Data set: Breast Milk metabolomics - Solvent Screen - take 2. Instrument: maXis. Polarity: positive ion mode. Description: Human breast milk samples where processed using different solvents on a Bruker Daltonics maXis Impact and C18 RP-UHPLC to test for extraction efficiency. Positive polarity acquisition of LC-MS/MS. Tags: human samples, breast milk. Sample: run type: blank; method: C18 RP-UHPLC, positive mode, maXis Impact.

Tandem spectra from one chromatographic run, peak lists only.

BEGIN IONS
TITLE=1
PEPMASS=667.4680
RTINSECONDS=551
87.0465 999
117.0921 694
203.1342 562
200.1260 299
417.2511 261
319.2266 254
88.0483 244
261.1736 225
646.4338 223
175.1379 202
END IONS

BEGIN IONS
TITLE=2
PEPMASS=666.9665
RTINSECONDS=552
87.0467 999
203.1319 362
117.0924 361
145.0892 282
233.1802 282
175.1363 214
261.1744 189
157.1249 183
417.2555 174
533.3395 156
END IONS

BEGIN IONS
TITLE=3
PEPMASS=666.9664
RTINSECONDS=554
87.0463 999
117.0924 428
115.0773 305
175.1372 271
417.2529 260
261.1745 256
533.3480 239
203.1320 233
646.4394 228
646.9352 150
END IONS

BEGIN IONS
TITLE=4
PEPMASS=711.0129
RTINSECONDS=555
117.0939 999
87.0474 649
203.1340 599
175.1370 441
145.0920 383
389.2523 341
108.0863 333
331.2148 333
233.1806 319
349.2586 300
END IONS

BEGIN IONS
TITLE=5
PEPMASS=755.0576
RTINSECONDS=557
184.0779 999
117.0938 96
233.1809 92
389.2597 75
175.1376 73
99.0813 66
115.0787 53
447.3044 48
157.1064 48
505.3472 47
END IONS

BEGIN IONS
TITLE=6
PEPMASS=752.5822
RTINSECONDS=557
175.1368 999
233.1806 711
117.0931 445
389.2603 387
108.0870 301
331.2189 301
505.3463 247
186.1268 214
99.0820 195
313.2055 189
END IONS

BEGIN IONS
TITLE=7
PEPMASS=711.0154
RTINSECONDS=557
115.0788 999
117.0924 988
87.0459 951
175.1372 919
234.1848 859
261.1743 817
157.1249 800
707.4594 591
184.0760 569
203.1302 559
END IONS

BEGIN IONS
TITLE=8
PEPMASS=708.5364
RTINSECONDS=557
184.0784 999
175.1336 442
115.0787 297
87.0467 265
117.0935 162
561.3717 133
649.4274 121
186.0852 117
108.0884 108
313.2039 107
END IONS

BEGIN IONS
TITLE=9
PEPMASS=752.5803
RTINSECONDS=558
175.1369 999
117.0932 835
233.1816 682
389.2576 429
505.3459 361
115.0776 350
186.1277 339
215.1512 330
447.3015 318
313.2010 301
END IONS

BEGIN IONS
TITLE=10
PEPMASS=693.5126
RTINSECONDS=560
87.0463 999
203.1331 529
233.1805 423
175.1352 387
261.1768 325
145.0902 193
117.0938 174
157.1270 159
115.0761 143
319.2211 141
END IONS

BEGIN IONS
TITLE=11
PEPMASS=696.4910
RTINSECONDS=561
87.0463 999
203.1317 529
117.0937 303
175.1376 287
261.1745 209
233.1787 201
417.2543 188
145.0879 180
675.4592 151
99.0814 144
END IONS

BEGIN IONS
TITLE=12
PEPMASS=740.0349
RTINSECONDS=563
603.5482 999
175.1363 826
117.0943 788
87.0460 633
233.1827 439
389.2597 360
184.0793 298
203.1334 231
341.3157 210
417.2563 202
END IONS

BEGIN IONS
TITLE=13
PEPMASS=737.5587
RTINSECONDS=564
184.0779 999
117.0939 421
87.0459 248
175.1369 213
185.0824 151
203.1313 140
399.2513 135
233.1772 129
291.2225 126
735.4595 119
END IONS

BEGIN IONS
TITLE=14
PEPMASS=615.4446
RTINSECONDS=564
157.1254 999
215.1692 640
594.9179 570
101.0994 565
429.2963 561
234.1888 500
596.4002 458
488.3364 388
533.3361 384
594.3994 371
END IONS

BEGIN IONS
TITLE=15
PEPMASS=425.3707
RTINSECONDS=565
425.3687 999
324.3302 189
423.3565 169
310.2197 167
311.2253 146
149.0480 140
107.0966 97
133.0528 82
205.1257 80
144.0568 78
END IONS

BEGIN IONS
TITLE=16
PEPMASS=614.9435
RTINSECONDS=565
87.0461 999
157.1250 844
99.0837 839
158.1340 800
594.4122 640
117.0925 624
175.1317 574
371.2499 497
291.2209 491
273.2133 486
END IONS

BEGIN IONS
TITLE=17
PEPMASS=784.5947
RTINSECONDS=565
184.0780 999
175.1377 117
117.0940 111
233.1796 93
157.1214 68
146.9854 46
291.2218 43
185.0789 41
END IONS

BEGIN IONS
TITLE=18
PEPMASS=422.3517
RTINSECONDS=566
310.2234 999
198.0965 804
422.3482 464
311.2251 450
89.0611 177
161.1329 146
169.0424 103
254.1402 95
135.1277 94
207.0820 94
END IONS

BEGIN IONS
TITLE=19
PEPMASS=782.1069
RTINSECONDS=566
184.0776 999
117.0929 258
175.1387 201
233.1793 130
505.3482 119
563.3915 109
389.2573 101
185.0804 91
737.5165 81
146.9848 76
END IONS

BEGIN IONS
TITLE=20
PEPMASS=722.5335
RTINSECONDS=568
87.0465 999
203.1317 567
117.0935 500
145.0889 316
175.1350 301
184.0784 235
261.1762 234
233.1798 224
88.0503 207
578.5368 202
END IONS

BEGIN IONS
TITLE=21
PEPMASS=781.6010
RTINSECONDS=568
184.0782 999
117.0935 441
175.1367 357
233.1818 255
563.3846 206
115.0785 189
137.1087 179
157.1242 165
447.3049 158
389.2572 156
END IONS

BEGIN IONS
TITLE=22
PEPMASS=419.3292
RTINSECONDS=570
149.0298 999
121.0315 257
167.0364 196
198.1006 173
417.2598 128
156.1262 127
417.3285 127
155.8431 111
205.2058 110
381.2188 108
END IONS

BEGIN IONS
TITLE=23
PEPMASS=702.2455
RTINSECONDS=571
355.0860 999
223.0729 497
299.0746 484
285.0229 387
356.0869 358
359.0441 345
281.0630 284
341.0330 278
429.1064 261
371.1177 249
END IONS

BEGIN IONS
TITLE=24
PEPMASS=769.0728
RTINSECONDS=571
175.1415 999
117.0958 914
87.0487 761
291.2268 565
233.1862 454
164.0158 393
115.0804 383
748.5450 359
627.5603 327
447.3029 305
END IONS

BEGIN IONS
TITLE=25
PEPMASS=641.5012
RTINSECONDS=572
157.1292 999
115.0788 660
117.0958 368
429.3009 303
295.2028 295
133.0930 293
177.1206 257
87.0469 253
389.3080 242
203.1400 209
END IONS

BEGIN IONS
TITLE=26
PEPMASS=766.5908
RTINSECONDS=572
175.1395 999
117.0959 701
87.0483 540
164.0146 532
233.1853 416
203.1366 367
200.1333 316
186.1313 294
184.0813 282
626.5402 275
END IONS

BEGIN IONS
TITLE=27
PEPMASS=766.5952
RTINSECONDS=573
117.0968 999
164.0172 585
203.1394 545
233.1855 517
175.1411 452
87.0484 435
115.0811 269
184.0831 265
627.5615 255
120.9733 221
END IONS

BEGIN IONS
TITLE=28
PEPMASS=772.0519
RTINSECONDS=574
772.0499 999
87.0482 230
175.1387 226
200.1299 176
331.2198 114
184.0827 113
319.2242 109
261.1789 104
770.5350 103
749.0458 100
END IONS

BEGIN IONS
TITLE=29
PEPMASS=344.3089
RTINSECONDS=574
344.3095 999
273.2177 188
329.2785 113
342.2942 100
201.1302 89
215.1592 84
91.0594 83
187.1115 76
258.1987 76
337.7595 75
END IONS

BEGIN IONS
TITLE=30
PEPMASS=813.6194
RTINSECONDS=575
117.0947 999
175.1414 803
233.1870 498
184.0786 420
331.2253 416
447.3091 362
313.2108 289
389.2715 246
157.1065 229
166.1323 219
END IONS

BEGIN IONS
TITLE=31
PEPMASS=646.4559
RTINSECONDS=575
646.4588 999
623.9595 194
158.1338 191
157.1282 185
371.2585 183
623.4557 149
353.2416 141
50.9595 127
521.2584 127
242.2939 125
END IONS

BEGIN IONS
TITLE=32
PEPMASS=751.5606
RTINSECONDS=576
87.0470 999
203.1336 769
261.1786 431
117.0937 353
175.1380 299
233.1830 258
145.0910 240
341.2013 155
515.3365 147
319.2250 145
END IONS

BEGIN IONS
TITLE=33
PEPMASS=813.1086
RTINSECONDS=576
117.0951 999
175.1386 781
233.1823 654
184.0772 362
157.1074 332
447.3048 322
176.1421 315
737.5219 310
621.4395 308
215.1487 264
END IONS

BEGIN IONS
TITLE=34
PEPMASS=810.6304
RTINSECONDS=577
175.1393 999
233.1838 925
117.0952 784
184.0794 757
447.3057 688
186.1296 574
115.0779 466
108.0895 403
99.0827 362
505.3474 346
END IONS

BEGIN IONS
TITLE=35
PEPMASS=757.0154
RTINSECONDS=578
184.0786 999
757.0162 454
87.0465 232
203.1343 88
185.0800 76
261.1772 54
417.2562 48
END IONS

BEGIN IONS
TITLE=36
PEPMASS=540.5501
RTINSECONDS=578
256.2705 999
311.3032 964
540.5500 869
284.3030 384
283.2697 323
282.2875 204
257.2722 167
285.3065 154
274.2824 132
312.3062 116
END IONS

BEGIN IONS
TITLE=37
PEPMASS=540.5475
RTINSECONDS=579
256.2690 999
540.5454 904
311.3011 675
283.2696 330
257.2728 283
285.3003 257
312.3035 213
284.3013 159
88.0778 134
274.2783 109
END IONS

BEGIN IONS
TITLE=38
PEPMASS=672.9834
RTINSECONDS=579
157.1255 999
115.0760 527
117.0953 407
429.2979 379
99.0804 349
652.4449 328
273.2159 270
215.1704 258
233.1755 239
353.2378 228
END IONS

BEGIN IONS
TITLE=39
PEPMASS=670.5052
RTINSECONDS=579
157.1250 999
233.1793 285
117.0943 270
87.0458 256
115.0779 252
175.1348 244
331.2587 200
349.2688 185
177.1204 179
662.5048 171
END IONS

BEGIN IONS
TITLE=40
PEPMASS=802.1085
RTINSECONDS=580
800.5552 999
117.0932 637
233.1794 448
115.0754 397
175.1365 350
99.0824 248
108.0864 206
621.4329 206
505.3436 187
349.2684 173
END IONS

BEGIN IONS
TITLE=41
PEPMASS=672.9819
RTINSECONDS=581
157.1248 999
117.0936 449
215.1692 268
87.0452 265
291.2167 242
652.4611 232
115.0756 223
273.2051 222
487.3359 222
295.2020 219
END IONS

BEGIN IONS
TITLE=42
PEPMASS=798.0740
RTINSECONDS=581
117.0930 999
175.1361 927
87.0453 640
203.1302 532
233.1798 410
157.1259 331
389.2620 310
176.1389 293
313.1996 293
108.0864 287
END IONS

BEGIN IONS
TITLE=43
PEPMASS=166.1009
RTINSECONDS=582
124.0883 999
83.0626 162
125.0899 140
107.0667 130
117.0054 82
84.0478 80
93.0640 79
93.0045 65
97.0762 64
108.0632 64
END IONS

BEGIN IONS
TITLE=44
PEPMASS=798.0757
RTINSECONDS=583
175.1353 999
117.0928 881
233.1798 704
87.0462 700
203.1315 643
291.2242 439
145.0926 393
200.1243 309
186.1296 307
115.0777 302
END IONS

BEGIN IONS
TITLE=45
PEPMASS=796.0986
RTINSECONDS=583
117.0937 999
203.1317 679
175.1362 656
87.0470 442
233.1792 367
261.1738 229
145.0876 188
186.1302 188
793.5046 188
115.0775 175
END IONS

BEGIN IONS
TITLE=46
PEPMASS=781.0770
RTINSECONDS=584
184.0769 999
87.0462 927
203.1326 783
261.1753 667
117.0933 663
233.1809 453
175.1359 432
200.1278 248
204.1361 233
319.2188 231
END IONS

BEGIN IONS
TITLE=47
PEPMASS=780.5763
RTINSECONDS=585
87.0460 999
203.1314 733
117.0946 579
184.0771 416
233.1790 343
175.1382 304
261.1753 292
145.0896 222
341.2017 200
157.1260 170
END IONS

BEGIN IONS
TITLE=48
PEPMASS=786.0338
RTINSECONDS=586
786.0317 999
184.0772 710
87.0460 306
203.1307 222
145.0906 134
200.1258 111
117.0926 103
417.2523 97
341.1991 79
185.0803 78
END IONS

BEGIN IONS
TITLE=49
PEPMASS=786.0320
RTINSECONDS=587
786.0301 999
184.0779 645
87.0458 440
203.1328 213
341.2000 131
117.0928 124
417.2531 115
229.1448 114
533.3458 110
200.1259 109
END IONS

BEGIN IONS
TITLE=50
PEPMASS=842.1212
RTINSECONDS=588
117.0933 999
175.1366 546
233.1790 420
186.1281 339
291.2237 249
389.2603 242
621.4268 237
563.3885 235
447.3033 201
505.3495 198
END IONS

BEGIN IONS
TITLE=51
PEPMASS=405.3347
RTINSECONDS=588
405.3356 999
334.2473 395
335.2480 222
263.1611 115
264.1649 63
137.0290 47
217.0483 46
95.0828 45
182.0864 44
367.1709 42
END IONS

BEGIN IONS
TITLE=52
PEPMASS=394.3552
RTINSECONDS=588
394.3560 999
134.0990 102
323.2663 31
322.2604 26
135.1024 19
324.2709 9
END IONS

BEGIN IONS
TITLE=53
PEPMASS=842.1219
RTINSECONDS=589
175.1360 999
117.0934 966
505.3443 807
233.1805 783
389.2554 718
186.1288 706
157.1236 698
447.3000 626
679.4821 531
621.4333 479
END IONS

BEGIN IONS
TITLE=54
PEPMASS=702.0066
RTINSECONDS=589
157.1245 999
215.1675 285
175.1355 270
115.0778 269
698.9804 224
337.2756 210
87.0475 201
295.1964 181
601.5236 154
371.2515 153
END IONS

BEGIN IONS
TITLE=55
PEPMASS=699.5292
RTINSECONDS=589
157.1252 999
215.1687 391
233.1779 361
115.0765 301
175.1354 249
99.0828 193
339.2946 177
371.2450 176
101.0983 170
337.2772 170
END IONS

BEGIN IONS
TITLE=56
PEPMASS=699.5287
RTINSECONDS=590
157.1263 999
215.1703 314
87.0469 257
175.1381 250
115.0782 244
353.2392 222
99.0811 216
233.1749 180
337.2736 168
158.1306 156
END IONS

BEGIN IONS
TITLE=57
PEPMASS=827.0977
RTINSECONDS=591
117.0938 999
233.1794 892
175.1368 679
203.1315 609
87.0458 561
200.1254 372
145.0892 357
291.2234 341
261.1756 326
186.1284 286
END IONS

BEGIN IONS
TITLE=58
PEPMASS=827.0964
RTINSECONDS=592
117.0932 999
175.1368 869
233.1802 728
87.0463 725
203.1329 712
261.1731 333
313.2047 323
186.1263 321
533.3379 293
99.0825 272
END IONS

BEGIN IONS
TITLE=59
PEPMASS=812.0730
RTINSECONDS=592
87.0461 999
203.1316 925
117.0928 600
261.1743 430
200.1262 365
233.1787 363
145.0876 357
175.1363 335
417.2535 215
201.1283 166
END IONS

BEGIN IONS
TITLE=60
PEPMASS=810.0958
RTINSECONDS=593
87.0459 999
203.1311 759
117.0929 376
175.1367 340
233.1783 338
319.2182 317
145.0882 292
200.1257 212
261.1722 192
417.2548 171
END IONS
